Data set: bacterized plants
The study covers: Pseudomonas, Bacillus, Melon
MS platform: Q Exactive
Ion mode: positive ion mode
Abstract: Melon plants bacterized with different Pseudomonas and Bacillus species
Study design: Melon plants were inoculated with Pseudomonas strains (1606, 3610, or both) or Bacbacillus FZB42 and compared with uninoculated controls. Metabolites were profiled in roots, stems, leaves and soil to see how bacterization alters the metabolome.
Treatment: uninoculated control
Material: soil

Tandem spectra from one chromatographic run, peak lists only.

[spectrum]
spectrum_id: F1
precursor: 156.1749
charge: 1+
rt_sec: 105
[110.0964,23]
[156.1747,100]

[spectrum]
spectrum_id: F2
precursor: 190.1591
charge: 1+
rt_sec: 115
[190.0495,7]
[190.0840,16]
[190.1003,3]
[190.1211,19]
[190.1589,100]

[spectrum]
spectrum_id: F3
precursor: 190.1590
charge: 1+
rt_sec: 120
[83.1096,1]
[84.0311,1]
[128.1578,1]
[175.0633,1]
[190.1590,100]

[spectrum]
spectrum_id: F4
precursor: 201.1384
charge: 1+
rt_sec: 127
[102.0439,2]
[131.0861,2]
[131.9740,13]
[152.9337,2]
[159.9691,5]
[170.1151,3]
[183.1201,3]
[201.1378,100]

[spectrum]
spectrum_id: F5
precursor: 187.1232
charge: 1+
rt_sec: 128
[83.0858,3]
[88.0217,25]
[99.0442,4]
[109.0650,3]
[117.0548,3]
[127.0390,100]
[141.1104,8]
[145.1009,3]
[169.0499,4]
[187.1233,86]

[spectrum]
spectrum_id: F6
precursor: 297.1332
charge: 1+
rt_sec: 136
[191.1069,21]
[220.1098,36]
[222.0889,21]
[232.9275,18]
[233.1165,33]
[239.0915,19]
[261.1130,22]
[264.0986,17]
[279.1232,68]
[297.1302,100]

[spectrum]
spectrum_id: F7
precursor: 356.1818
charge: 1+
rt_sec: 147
[248.0833,11]
[251.1064,6]
[264.0767,9]
[275.1274,7]
[279.1008,41]
[280.1089,10]
[296.1037,28]
[311.1270,49]
[321.1329,8]
[356.1860,100]

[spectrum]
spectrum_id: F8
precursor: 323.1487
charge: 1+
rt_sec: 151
[171.1172,7]
[177.0906,8]
[199.1116,17]
[217.1222,14]
[245.1172,9]
[259.1329,17]
[277.1446,7]
[287.1276,20]
[305.1397,27]
[323.1450,100]

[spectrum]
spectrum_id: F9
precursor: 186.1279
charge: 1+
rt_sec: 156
[84.9596,8]
[85.9631,1]
[102.9703,1]
[112.0757,10]
[163.0023,1]
[168.1380,14]
[171.1038,4]
[186.1276,100]

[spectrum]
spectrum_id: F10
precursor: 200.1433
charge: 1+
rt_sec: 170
[128.9507,2]
[146.9612,1]
[156.1383,49]
[183.1492,21]
[184.1115,1]
[185.1200,2]
[200.1433,100]

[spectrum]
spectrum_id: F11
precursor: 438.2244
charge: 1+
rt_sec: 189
[84.0809,100]
[85.0841,3]
[241.1253,2]
[303.1035,2]
[315.1567,2]
[315.6816,2]
[357.1684,3]
[403.1747,7]
[438.2244,19]

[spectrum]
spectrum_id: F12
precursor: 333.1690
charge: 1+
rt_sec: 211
[95.0856,14]
[145.1014,14]
[251.1427,17]
[269.1533,48]
[273.1490,14]
[287.1640,31]
[297.1478,19]
[315.1585,76]
[315.1945,18]
[333.1673,100]
